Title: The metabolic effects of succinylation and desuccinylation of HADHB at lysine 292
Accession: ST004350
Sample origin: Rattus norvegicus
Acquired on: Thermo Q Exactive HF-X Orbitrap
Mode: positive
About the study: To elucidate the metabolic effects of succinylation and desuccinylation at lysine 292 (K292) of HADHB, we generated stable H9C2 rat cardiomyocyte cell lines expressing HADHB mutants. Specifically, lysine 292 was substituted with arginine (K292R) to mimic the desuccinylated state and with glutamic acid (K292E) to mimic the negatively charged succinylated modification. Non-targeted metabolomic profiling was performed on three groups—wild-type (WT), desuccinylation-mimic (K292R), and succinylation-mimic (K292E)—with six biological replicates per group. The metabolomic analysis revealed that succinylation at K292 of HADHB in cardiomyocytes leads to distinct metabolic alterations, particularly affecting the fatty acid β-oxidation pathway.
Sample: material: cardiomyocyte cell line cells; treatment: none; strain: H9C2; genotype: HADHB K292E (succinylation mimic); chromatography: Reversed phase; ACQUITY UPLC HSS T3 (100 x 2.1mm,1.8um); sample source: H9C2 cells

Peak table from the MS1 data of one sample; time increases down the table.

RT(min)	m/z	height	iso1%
2.69	546.776	1.6e6	-
2.69	209.139	1.6e6	-
2.69	314.933	1.3e6	-
2.69	421.227	1.2e6	-
2.69	444.244	1.1e6	-
2.69	320.079	1.1e6	-
2.69	295.018	9.8e5	-
2.70	579.297	4.5e6	39
2.70	448.257	3.9e6	40
2.70	141.091	3.2e6	-
2.70	623.441	2.6e6	-
2.70	153.139	2.2e6	-
2.70	341.204	2.2e6	62
2.70	573.278	2.0e6	85
2.70	411.979	1.3e6	-
2.70	626.653	1.0e6	-
2.70	126.033	9.2e5	-
2.71	469.993	9.7e6	-
2.71	246.170	4.5e6	-
2.71	508.295	3.7e6	73
2.71	231.639	3.6e6	31
2.71	318.202	3.5e6	-
2.71	712.360	2.0e6	-
2.71	346.197	1.9e6	-
2.71	376.595	1.5e6	-
2.71	285.204	1.4e6	-
2.71	251.000	9.2e5	-
2.73	469.743	9.9e6	69
2.73	376.194	5.4e6	-
2.73	333.669	4.8e6	41
2.73	375.995	4.8e6	-
2.73	261.641	4.5e6	-
2.73	376.394	3.5e6	-
2.73	470.493	2.7e6	-
2.73	245.100	2.5e6	-
2.73	343.218	2.5e6	47
2.73	625.989	1.9e6	-
2.73	148.106	1.6e6	-
2.73	391.219	9.8e5	-
2.74	221.122	2.7e6	-
2.74	623.566	2.3e6	-
2.74	623.190	2.1e6	-
2.74	712.073	1.7e6	-
2.74	446.231	1.3e6	52
2.74	223.118	1.3e6	-
2.74	366.202	1.3e6	-
2.75	341.807	9.3e6	-
2.75	426.755	9.1e6	-
2.75	426.505	8.4e6	53
2.75	302.207	2.9e6	-
2.75	329.219	2.8e6	35
2.75	294.144	1.3e6	-
2.76	773.336	7.5e6	31
2.76	325.669	4.9e6	34
2.76	574.495	4.4e6	-
2.76	574.695	3.4e6	-
2.76	342.007	3.3e6	-
2.76	284.815	2.3e6	-
2.76	574.894	2.3e6	-
2.76	227.144	2.1e6	-
2.76	517.272	1.9e6	-
2.76	387.981	1.6e6	60
2.76	439.241	1.6e6	111
2.76	351.167	1.6e6	-
2.76	499.017	1.5e6	-
2.76	387.230	1.5e6	-
2.76	568.672	1.4e6	-
2.76	238.159	1.4e6	-
2.76	367.890	1.2e6	-
2.76	390.195	1.1e6	-
2.76	288.192	9.6e5	-
2.76	300.708	9.5e5	-
2.78	279.185	5.2e6	29
2.78	478.913	4.4e6	46
2.78	478.744	3.4e6	82
2.78	327.176	3.3e6	32
2.78	574.291	2.8e6	-
2.78	552.954	2.2e6	-
2.78	427.257	2.0e6	-
2.78	617.442	1.7e6	-
2.78	544.300	1.4e6	-
2.78	517.021	1.3e6	-
2.78	424.122	1.3e6	-
2.78	575.095	1.1e6	-
2.78	414.129	9.2e5	-
2.79	619.314	5.4e6	-
2.79	552.843	4.0e6	-
2.79	109.023	2.6e6	-
2.79	612.439	1.9e6	-
2.79	499.268	1.7e6	-
2.79	615.446	1.6e6	-
2.79	703.363	1.4e6	-
2.79	337.436	1.3e6	-
2.79	415.735	9.4e5	-
2.79	705.791	9.1e5	-
2.80	827.918	1.1e7	115
2.80	710.646	8.7e6	-
2.80	129.102	6.0e6	-
2.80	828.760	4.2e6	-
2.80	618.940	4.2e6	66
2.80	619.191	4.1e6	44
2.80	827.754	4.0e6	-
2.80	695.223	2.5e6	-
2.80	78.880	2.0e6	-
2.80	78.896	2.0e6	-
2.80	380.891	2.0e6	51
2.80	616.069	1.9e6	-
2.80	707.646	1.8e6	-
2.80	78.912	1.4e6	-
2.80	529.281	1.3e6	90
2.80	617.566	1.1e6	-
2.80	155.326	1.1e6	-
2.80	78.899	1.1e6	-
2.80	705.499	1.1e6	-
2.80	155.357	1.1e6	-
2.80	78.883	1.1e6	-
2.80	375.219	9.0e5	-
2.81	552.174	6.9e6	-
2.81	307.143	4.3e6	58
2.81	512.963	3.4e6	110
2.81	369.189	3.1e6	57
2.81	612.187	3.0e6	-
2.81	391.215	2.5e6	-
2.81	612.314	2.3e6	-
2.81	290.487	2.3e6	-
2.81	707.788	2.1e6	-
2.81	615.693	2.0e6	-
2.81	332.688	1.9e6	-
2.81	699.354	1.8e6	-
2.81	615.939	1.7e6	-
2.81	78.864	1.4e6	-
2.81	586.788	1.3e6	-
2.81	156.102	1.3e6	-
2.81	724.356	1.1e6	-
2.81	608.443	1.1e6	-
2.81	129.066	9.1e5	-
2.83	694.934	3.3e6	-
2.83	275.142	3.1e6	-
2.83	695.075	2.7e6	-
2.83	318.671	2.4e6	-
2.83	486.294	2.4e6	-
2.83	254.115	2.0e6	-
2.83	337.687	1.6e6	-
2.83	99.532	9.3e5	-
2.83	124.040	9.3e5	-
2.84	618.815	2.0e6	-
2.84	355.901	1.7e6	64
2.84	424.705	1.4e6	-
2.84	391.473	1.4e6	-
2.84	248.181	1.3e6	-
2.84	440.242	9.8e5	-
2.85	302.472	1.1e7	50
2.85	365.156	8.7e6	12
2.85	406.164	6.4e6	23
2.85	495.767	4.2e6	84
2.85	556.320	2.8e6	77
2.85	389.239	2.5e6	-
2.85	615.569	1.6e6	-
2.85	617.690	1.5e6	-
2.85	439.988	1.5e6	-
2.87	417.491	4.3e6	39
2.87	417.741	3.3e6	-
2.87	336.858	2.9e6	81
2.87	620.944	2.4e6	-
2.87	614.317	1.9e6	-
2.87	417.249	1.5e6	-
2.87	540.287	1.3e6	-
2.87	495.925	1.2e6	-
2.88	425.482	1.0e7	50
2.88	383.889	7.0e6	83
2.88	297.159	5.3e6	27
2.88	393.724	3.4e6	-
2.88	140.073	2.5e6	-
2.88	642.343	2.0e6	-
2.88	439.740	1.9e6	-
2.88	699.503	1.8e6	-
2.88	765.398	1.4e6	-
2.88	453.204	1.4e6	-
2.88	247.075	1.3e6	-
2.88	319.182	1.1e6	-
2.88	112.896	8.8e5	-
2.89	425.735	1.1e7	-
2.89	312.164	9.1e6	38
2.89	393.474	5.9e6	41
2.89	245.186	5.0e6	-
2.89	566.973	4.7e6	90
2.89	778.068	4.4e6	74
2.89	336.226	3.5e6	34
2.89	190.089	2.8e6	-
2.89	426.235	2.3e6	-
2.89	360.526	2.0e6	-
2.89	496.597	1.8e6	69
2.89	391.556	1.8e6	-
2.89	418.493	1.7e6	-
2.89	201.110	1.2e6	-
2.89	421.212	1.2e6	-
2.89	125.060	9.9e5	-
2.89	146.981	9.7e5	-
2.89	302.146	9.4e5	-
2.90	431.827	4.5e6	-
